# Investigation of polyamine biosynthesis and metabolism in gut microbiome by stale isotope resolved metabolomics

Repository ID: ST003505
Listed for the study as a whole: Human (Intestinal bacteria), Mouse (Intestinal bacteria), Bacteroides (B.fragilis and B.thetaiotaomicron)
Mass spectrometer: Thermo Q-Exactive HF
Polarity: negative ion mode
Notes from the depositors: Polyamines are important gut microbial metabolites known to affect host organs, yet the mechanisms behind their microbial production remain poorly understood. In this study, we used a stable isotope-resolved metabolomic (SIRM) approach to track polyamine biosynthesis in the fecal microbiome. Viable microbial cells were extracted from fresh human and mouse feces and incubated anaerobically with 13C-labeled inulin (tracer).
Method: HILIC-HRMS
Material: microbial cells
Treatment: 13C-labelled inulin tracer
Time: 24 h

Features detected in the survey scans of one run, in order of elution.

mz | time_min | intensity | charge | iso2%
73.027 | 2.28 | 6.0e6 | 1 | -
91.020 | 2.28 | 4.6e6 | - | -
188.054 | 2.28 | 3.2e6 | 1 | -
132.010 | 2.28 | 3.1e6 | - | -
183.064 | 2.28 | 1.5e6 | 1 | -
68.994 | 2.28 | 1.4e6 | - | -
212.033 | 2.28 | 1.4e6 | - | -
84.007 | 2.28 | 9.4e5 | - | -
75.006 | 2.28 | 5.3e5 | - | -
275.122 | 2.28 | 5.2e5 | - | -
61.986 | 2.28 | 3.2e6 | - | -
188.029 | 2.28 | 5.7e5 | - | -
91.020 | 2.31 | 3.7e6 | - | -
87.043 | 2.31 | 2.9e6 | - | -
75.034 | 2.31 | 2.3e6 | - | -
76.037 | 2.31 | 6.6e5 | - | -
61.986 | 2.31 | 3.2e6 | - | -
89.022 | 2.33 | 1.4e6 | - | -
73.027 | 2.34 | 5.2e6 | - | -
132.010 | 2.34 | 3.8e6 | - | -
61.986 | 2.34 | 3.1e6 | 1 | -
115.074 | 2.34 | 1.6e6 | - | -
68.994 | 2.34 | 1.4e6 | - | -
121.027 | 2.34 | 1.0e6 | - | -
93.032 | 2.34 | 7.2e5 | - | -
75.006 | 2.34 | 4.7e5 | - | -
160.005 | 2.34 | 4.5e5 | - | -
61.995 | 2.35 | 9.6e5 | - | -
75.034 | 2.37 | 1.3e6 | - | -
61.986 | 2.40 | 3.0e6 | - | -
62.995 | 2.40 | 7.6e5 | - | -
297.044 | 2.40 | 2.6e6 | - | -
115.074 | 2.40 | 1.6e6 | - | -
68.994 | 2.40 | 1.1e6 | - | -
121.027 | 2.40 | 1.1e6 | 1 | -
129.036 | 2.40 | 8.7e5 | - | -
166.052 | 2.40 | 6.6e5 | - | -
220.090 | 2.40 | 5.8e5 | - | -
146.043 | 2.41 | 8.4e5 | - | -
171.004 | 2.41 | 5.2e5 | - | -
89.022 | 2.42 | 2.2e6 | - | -
132.010 | 2.42 | 1.9e6 | - | -
89.022 | 2.45 | 2.4e6 | - | -
73.027 | 2.45 | 1.9e6 | - | -
59.012 | 2.47 | 1.6e6 | - | -
91.020 | 2.49 | 2.9e6 | - | -
89.022 | 2.49 | 2.1e6 | 1 | 6
59.012 | 2.50 | 1.9e6 | - | -
61.986 | 2.51 | 3.0e6 | - | -
89.022 | 2.51 | 2.1e6 | - | -
101.058 | 2.51 | 1.9e6 | - | -
68.994 | 2.51 | 1.2e6 | - | -
87.006 | 2.51 | 5.7e5 | - | -
166.052 | 2.51 | 5.1e5 | - | -
115.074 | 2.51 | 1.4e6 | - | -
65.012 | 2.53 | 1.8e6 | - | -
68.994 | 2.53 | 1.1e6 | - | -
87.043 | 2.53 | 7.8e5 | - | -
59.012 | 2.54 | 1.7e6 | - | -
75.006 | 2.54 | 1.1e6 | - | -
174.038 | 2.55 | 6.2e6 | 1 | 2
179.055 | 2.55 | 5.2e6 | 1 | -
164.069 | 2.55 | 1.9e6 | 1 | -
115.074 | 2.55 | 1.7e6 | - | -
65.012 | 2.55 | 1.4e6 | - | -
132.055 | 2.55 | 5.2e5 | - | -
61.986 | 2.55 | 3.1e6 | - | -
68.994 | 2.57 | 1.2e6 | - | -
59.012 | 2.57 | 1.4e6 | - | -
61.995 | 2.58 | 8.2e5 | - | -
91.020 | 2.59 | 5.7e6 | - | -
61.986 | 2.59 | 5.0e6 | 1 | 1
101.058 | 2.59 | 3.1e6 | - | -
68.994 | 2.59 | 2.1e6 | - | -
61.994 | 2.59 | 1.7e6 | - | -
65.012 | 2.59 | 1.7e6 | - | -
128.033 | 2.59 | 1.7e6 | - | -
87.043 | 2.59 | 1.4e6 | 1 | 5
121.027 | 2.59 | 9.9e5 | - | -
73.027 | 2.59 | 9.7e5 | - | -
100.983 | 2.59 | 9.0e5 | - | -
93.032 | 2.59 | 7.4e5 | - | -
59.012 | 2.60 | 1.8e6 | - | -
115.074 | 2.61 | 1.4e6 | - | -
75.006 | 2.61 | 9.3e6 | - | -
65.012 | 2.63 | 1.7e6 | - | -
68.994 | 2.63 | 1.4e6 | - | -
61.995 | 2.64 | 7.9e5 | - | -
75.006 | 2.66 | 1.2e7 | - | -
65.012 | 2.66 | 1.7e6 | - | -
68.994 | 2.68 | 2.0e6 | - | -
61.986 | 2.68 | 4.8e6 | - | -
101.058 | 2.68 | 2.6e6 | - | -
115.074 | 2.68 | 1.8e6 | - | -
87.043 | 2.68 | 1.1e6 | - | -
73.027 | 2.68 | 1.1e6 | - | -
93.032 | 2.68 | 7.7e5 | - | -
91.020 | 2.69 | 4.8e6 | 1 | -
68.994 | 2.69 | 1.5e6 | - | -
130.085 | 2.70 | 6.9e6 | - | -
128.033 | 2.70 | 1.5e6 | - | -
143.105 | 2.70 | 9.1e5 | 1 | -
212.072 | 2.70 | 5.3e5 | - | -
91.020 | 2.71 | 3.2e6 | - | -
65.012 | 2.71 | 1.6e6 | - | -
62.995 | 2.71 | 7.7e5 | - | -
146.043 | 2.72 | 5.8e6 | - | -
121.027 | 2.72 | 8.7e5 | - | -
298.043 | 2.72 | 5.4e5 | - | -
61.986 | 2.73 | 3.4e6 | - | -
101.058 | 2.73 | 2.1e6 | - | -
62.995 | 2.76 | 5.1e5 | - | -
73.027 | 2.77 | 7.0e5 | - | -
128.033 | 2.78 | 1.8e6 | - | -
174.038 | 2.79 | 2.7e6 | - | -
101.058 | 2.79 | 3.1e6 | - | -
68.994 | 2.79 | 2.7e6 | 1 | -
115.074 | 2.79 | 1.8e6 | - | -
100.983 | 2.79 | 1.2e6 | - | -
62.995 | 2.81 | 8.4e5 | - | -
121.027 | 2.83 | 8.7e5 | - | -
166.984 | 2.84 | 4.9e5 | - | -
61.986 | 2.84 | 5.7e6 | - | -
101.058 | 2.84 | 3.1e6 | - | -
68.994 | 2.84 | 2.7e6 | - | -
65.012 | 2.84 | 2.6e6 | - | -
115.074 | 2.84 | 1.8e6 | - | -
87.043 | 2.84 | 1.4e6 | - | -
73.027 | 2.84 | 1.4e6 | - | -
100.983 | 2.84 | 1.2e6 | - | -
59.012 | 2.84 | 7.7e5 | - | -
115.074 | 2.87 | 1.3e6 | - | -
65.012 | 2.88 | 1.7e6 | - | -
61.994 | 2.88 | 6.7e5 | - | -
61.986 | 2.90 | 3.3e6 | - | -
59.012 | 2.90 | 5.1e5 | - | -
128.033 | 2.92 | 1.7e6 | - | -
87.043 | 2.92 | 7.7e5 | - | -
61.986 | 2.94 | 4.5e6 | - | -
115.074 | 2.94 | 1.6e6 | - | -
121.027 | 2.94 | 8.4e5 | - | -
59.012 | 2.94 | 6.5e5 | - | -
128.033 | 2.95 | 1.8e6 | - | -
91.020 | 2.95 | 1.5e6 | 1 | -
61.986 | 2.96 | 3.4e6 | - | -
128.033 | 2.96 | 1.6e6 | - | -
73.027 | 2.96 | 1.1e6 | - | -
65.012 | 2.96 | 2.0e6 | - | -
75.007 | 2.97 | 1.2e7 | 1 | -
61.986 | 2.99 | 2.0e6 | - | -
166.984 | 3.00 | 5.6e5 | - | -
205.157 | 3.00 | 2.4e6 | 1 | -
336.324 | 3.00 | 6.3e5 | 1 | -
61.986 | 3.01 | 3.8e6 | - | -
68.994 | 3.01 | 3.0e6 | - | -
89.022 | 3.01 | 5.5e5 | - | -
68.994 | 3.04 | 3.5e6 | - | -
65.012 | 3.04 | 2.4e6 | 1 | -
87.043 | 3.04 | 1.6e6 | - | -
73.027 | 3.04 | 1.6e6 | - | -
59.012 | 3.04 | 8.3e5 | - | -
93.032 | 3.04 | 8.0e5 | - | -
76.010 | 3.04 | 6.4e5 | - | -
112.983 | 3.04 | 6.1e5 | - | -
122.938 | 3.04 | 8.2e5 | - | -
190.894 | 3.05 | 7.3e5 | - | -
61.986 | 3.05 | 4.3e6 | - | -
128.033 | 3.06 | 1.7e6 | - | -
121.027 | 3.08 | 7.0e5 | - | -
167.994 | 3.09 | 3.3e6 | - | -
122.938 | 3.09 | 9.2e5 | 1 | -
104.023 | 3.09 | 5.7e5 | - | -
91.020 | 3.09 | 1.8e6 | - | -
61.986 | 3.11 | 3.4e6 | - | -
68.994 | 3.11 | 2.9e6 | - | -
166.984 | 3.11 | 6.8e5 | - | -
104.023 | 3.11 | 6.7e5 | 1 | -
90.966 | 3.11 | 6.6e5 | - | -
59.012 | 3.14 | 7.2e5 | - | -
75.007 | 3.15 | 1.2e7 | - | -
121.027 | 3.15 | 8.5e5 | - | -
149.058 | 3.15 | 6.0e5 | - | -
128.033 | 3.16 | 2.1e6 | - | -
73.027 | 3.16 | 1.9e6 | - | -
143.105 | 3.16 | 6.6e5 | - | -
65.012 | 3.17 | 2.6e6 | - | -
87.043 | 3.17 | 2.2e6 | 1 | 1
90.966 | 3.17 | 9.8e5 | - | -
68.994 | 3.17 | 4.5e6 | 1 | -
91.020 | 3.17 | 3.6e6 | - | -
101.058 | 3.17 | 3.1e6 | - | -
122.938 | 3.17 | 1.6e6 | - | -
89.022 | 3.17 | 1.1e6 | - | -
59.012 | 3.17 | 9.3e5 | 1 | -
65.012 | 3.19 | 2.4e6 | - | -
87.043 | 3.21 | 1.7e6 | - | -
61.986 | 3.23 | 5.1e6 | - | -
101.058 | 3.23 | 3.5e6 | - | -
65.012 | 3.23 | 3.1e6 | - | -
87.043 | 3.23 | 2.6e6 | - | -
73.027 | 3.23 | 2.3e6 | - | -
115.074 | 3.23 | 1.8e6 | - | -
122.938 | 3.23 | 1.8e6 | - | -
90.966 | 3.23 | 1.4e6 | - | -
89.022 | 3.23 | 1.4e6 | - | -
121.027 | 3.23 | 1.3e6 | - | -
95.914 | 3.23 | 1.1e6 | - | -
59.012 | 3.23 | 9.9e5 | - | -
104.023 | 3.23 | 7.8e5 | - | -
128.033 | 3.24 | 3.2e6 | 1 | -
165.038 | 3.24 | 1.6e6 | - | -
183.064 | 3.24 | 1.2e6 | 1 | -
187.106 | 3.24 | 4.9e5 | - | -
75.007 | 3.27 | 7.6e6 | - | -
132.010 | 3.27 | 1.3e6 | - | -
68.994 | 3.28 | 5.0e6 | - | -
61.986 | 3.28 | 4.0e6 | - | -
91.020 | 3.28 | 3.3e6 | - | -
87.043 | 3.28 | 2.3e6 | - | -
73.027 | 3.28 | 2.2e6 | - | -
89.022 | 3.28 | 1.3e6 | - | -
61.994 | 3.28 | 8.2e5 | - | -
61.004 | 3.28 | 4.7e5 | - | -
101.058 | 3.31 | 2.0e6 | - | -
73.027 | 3.31 | 1.5e6 | - | -
166.984 | 3.32 | 9.9e5 | - | -
104.945 | 3.32 | 7.0e5 | - | -
98.947 | 3.34 | 9.2e5 | - | -
104.945 | 3.35 | 9.2e5 | - | -
115.074 | 3.35 | 9.2e5 | - | -
132.010 | 3.37 | 1.6e6 | - | -
165.038 | 3.37 | 1.1e6 | - | -
61.018 | 3.37 | 5.3e5 | - | -
65.012 | 3.37 | 2.4e6 | 1 | -
100.944 | 3.37 | 5.9e5 | - | -
61.986 | 3.38 | 4.5e6 | - | -
87.043 | 3.38 | 2.3e6 | - | -
121.027 | 3.38 | 1.1e6 | - | -
104.023 | 3.38 | 7.4e5 | - | -
164.069 | 3.38 | 5.7e5 | - | -
98.947 | 3.39 | 4.0e6 | - | -
65.012 | 3.39 | 3.3e6 | 1 | -
91.020 | 3.39 | 2.9e6 | 1 | 3
73.027 | 3.39 | 2.8e6 | 1 | 3
104.945 | 3.39 | 2.4e6 | - | -
89.022 | 3.39 | 1.8e6 | - | -
59.012 | 3.39 | 1.2e6 | - | -
75.034 | 3.39 | 1.0e6 | - | -
94.978 | 3.39 | 1.0e6 | - | -
61.018 | 3.39 | 8.3e5 | - | -
61.994 | 3.39 | 8.0e5 | - | -
61.003 | 3.39 | 4.7e5 | - | -
132.010 | 3.39 | 1.9e6 | - | -
100.944 | 3.42 | 1.7e6 | - | -
167.994 | 3.42 | 1.1e7 | - | -
98.947 | 3.43 | 1.1e7 | - | -
104.945 | 3.43 | 3.2e6 | - | -
212.997 | 3.43 | 6.7e6 | - | -
227.012 | 3.43 | 9.4e5 | - | -
233.102 | 3.45 | 5.1e5 | - | -
104.945 | 3.47 | 4.0e6 | - | -
100.983 | 3.47 | 1.3e6 | - | -
142.927 | 3.47 | 5.7e5 | - | -
100.944 | 3.50 | 9.6e6 | - | -
194.002 | 3.50 | 4.9e6 | - | -
87.006 | 3.50 | 1.9e6 | - | -
165.983 | 3.50 | 1.5e6 | - | -
146.985 | 3.50 | 1.5e6 | - | -
228.982 | 3.50 | 1.3e6 | - | -
335.013 | 3.50 | 5.0e5 | - | -
128.033 | 3.50 | 2.5e6 | - | -
166.052 | 3.50 | 6.5e5 | - | -
65.012 | 3.51 | 3.4e6 | 1 | -
104.945 | 3.51 | 3.1e6 | - | -
89.022 | 3.51 | 1.5e6 | - | -
116.926 | 3.51 | 1.5e6 | - | -
96.967 | 3.51 | 1.1e6 | - | -
104.023 | 3.51 | 9.6e5 | - | -
182.976 | 3.51 | 7.6e5 | - | -
120.940 | 3.51 | 7.1e5 | - | -
142.928 | 3.52 | 2.4e6 | - | -
167.002 | 3.53 | 8.3e5 | - | -
60.991 | 3.53 | 1.4e7 | - | -
166.934 | 3.53 | 2.7e6 | - | -
335.000 | 3.54 | 4.5e5 | - | -
60.991 | 3.56 | 1.1e7 | - | -
160.918 | 3.57 | 8.1e5 | - | -
142.928 | 3.58 | 4.8e6 | - | -
146.985 | 3.58 | 1.2e6 | - | -
144.923 | 3.58 | 6.0e5 | - | -
213.961 | 3.60 | 2.0e6 | 1 | -
128.033 | 3.62 | 1.9e6 | - | -
79.955 | 3.64 | 1.3e6 | - | -
160.918 | 3.65 | 3.8e6 | - | -
159.922 | 3.65 | 6.8e5 | - | -
60.991 | 3.65 | 8.9e6 | - | -
65.012 | 3.68 | 1.6e6 | - | -
146.985 | 3.68 | 1.5e6 | - | -
87.006 | 3.68 | 1.5e6 | - | -
79.955 | 3.68 | 1.2e6 | - | -
87.006 | 3.72 | 1.7e6 | - | -
167.049 | 3.73 | 2.3e6 | - | -
168.961 | 3.75 | 1.8e6 | - | -
166.934 | 3.75 | 2.2e6 | - | -
146.985 | 3.75 | 1.6e6 | - | -
135.969 | 3.75 | 5.7e5 | - | -
128.033 | 3.79 | 1.3e6 | - | -
134.004 | 3.80 | 1.5e6 | 1 | 4
129.053 | 3.81 | 5.4e5 | - | -
87.006 | 3.82 | 1.9e6 | - | -
122.938 | 3.82 | 1.7e6 | - | -
165.983 | 3.82 | 1.3e6 | - | -
167.994 | 3.82 | 1.2e7 | - | -
68.994 | 3.82 | 1.2e7 | - | -
60.991 | 3.82 | 8.9e6 | - | -
89.022 | 3.82 | 1.5e6 | - | -
60.991 | 3.85 | 4.3e6 | - | -
87.006 | 3.86 | 2.0e6 | - | -
167.994 | 3.86 | 1.2e7 | - | -
166.984 | 3.86 | 3.0e6 | - | -
166.984 | 3.86 | 3.0e6 | - | -
146.985 | 3.86 | 1.6e6 | - | -
90.966 | 3.89 | 1.8e6 | - | -
87.006 | 3.90 | 2.3e6 | - | -
243.169 | 3.90 | 2.9e6 | 1 | -
146.985 | 3.90 | 2.0e6 | - | -
207.954 | 3.90 | 1.0e6 | - | -
112.983 | 3.90 | 8.8e5 | - | -
277.153 | 3.90 | 6.8e5 | - | -
308.135 | 3.90 | 6.3e5 | 2 | -
162.900 | 3.90 | 5.1e5 | - | -
202.968 | 3.91 | 1.3e7 | 1 | 32
60.991 | 3.91 | 9.9e6 | 1 | -
229.987 | 3.91 | 6.8e6 | 1 | -
122.938 | 3.91 | 2.3e6 | - | -
213.992 | 3.91 | 2.0e6 | - | -
65.012 | 3.91 | 2.0e6 | - | -
183.064 | 3.91 | 1.2e6 | - | -
87.043 | 3.91 | 4.7e5 | - | -
167.994 | 3.93 | 1.1e7 | - | -
165.983 | 3.94 | 1.5e6 | - | -
92.962 | 3.97 | 5.4e5 | - | -
314.206 | 3.98 | 7.6e5 | - | -
95.914 | 4.01 | 2.8e6 | - | -
90.966 | 4.01 | 6.2e6 | - | -
154.910 | 4.02 | 2.0e6 | - | -
198.899 | 4.02 | 1.0e6 | - | -
154.085 | 4.02 | 8.2e5 | - | -
261.125 | 4.02 | 8.0e5 | - | -
167.994 | 4.03 | 9.9e6 | - | -
229.153 | 4.03 | 8.2e6 | 1 | -
95.914 | 4.03 | 7.3e6 | - | -
186.882 | 4.03 | 4.5e6 | - | -
335.995 | 4.03 | 4.5e6 | 1 | -
263.138 | 4.03 | 1.1e6 | 1 | -
188.878 | 4.03 | 1.1e6 | - | -
97.910 | 4.03 | 9.4e5 | - | -
316.132 | 4.03 | 7.1e5 | - | -
335.008 | 4.03 | 5.1e5 | - | -
398.871 | 4.03 | 5.1e5 | - | -
335.013 | 4.03 | 4.7e5 | - | -
231.133 | 4.03 | 1.0e7 | 1 | 8
227.138 | 4.03 | 4.6e6 | 1 | -
131.069 | 4.03 | 4.0e6 | 1 | -
215.138 | 4.03 | 4.0e6 | 1 | -
237.122 | 4.03 | 3.6e6 | 1 | -
213.122 | 4.03 | 3.1e6 | - | -
293.148 | 4.03 | 3.0e6 | 1 | -
255.007 | 4.03 | 2.9e6 | 1 | -
279.132 | 4.03 | 2.9e6 | 1 | -
219.079 | 4.03 | 2.6e6 | - | -
235.106 | 4.03 | 2.2e6 | 1 | -
286.175 | 4.03 | 2.0e6 | 1 | -
204.132 | 4.03 | 1.9e6 | - | -
184.992 | 4.03 | 1.9e6 | - | -
213.911 | 4.03 | 1.6e6 | - | -
152.894 | 4.03 | 1.5e6 | - | -
302.170 | 4.03 | 1.5e6 | 1 | -
190.116 | 4.03 | 1.4e6 | - | -
330.200 | 4.03 | 1.4e6 | 1 | -
316.185 | 4.03 | 1.4e6 | - | -
300.190 | 4.03 | 1.4e6 | 1 | -
247.110 | 4.03 | 1.3e6 | - | -
265.117 | 4.03 | 1.3e6 | - | -
383.227 | 4.03 | 1.2e6 | - | -
364.185 | 4.03 | 1.2e6 | 1 | -
314.112 | 4.03 | 1.1e6 | - | -
327.132 | 4.03 | 1.1e6 | - | -
212.033 | 4.03 | 1.1e6 | - | -
380.179 | 4.03 | 1.0e6 | - | -
249.089 | 4.03 | 9.7e5 | - | -
172.005 | 4.03 | 9.3e5 | - | -
143.032 | 4.03 | 8.8e5 | - | -
211.931 | 4.03 | 8.5e5 | - | -
193.126 | 4.03 | 7.1e5 | - | -
125.999 | 4.03 | 6.9e5 | - | -
228.105 | 4.03 | 6.5e5 | - | -
324.190 | 4.03 | 6.2e5 | - | -
313.026 | 4.03 | 5.8e5 | - | -
311.105 | 4.03 | 5.5e5 | - | -
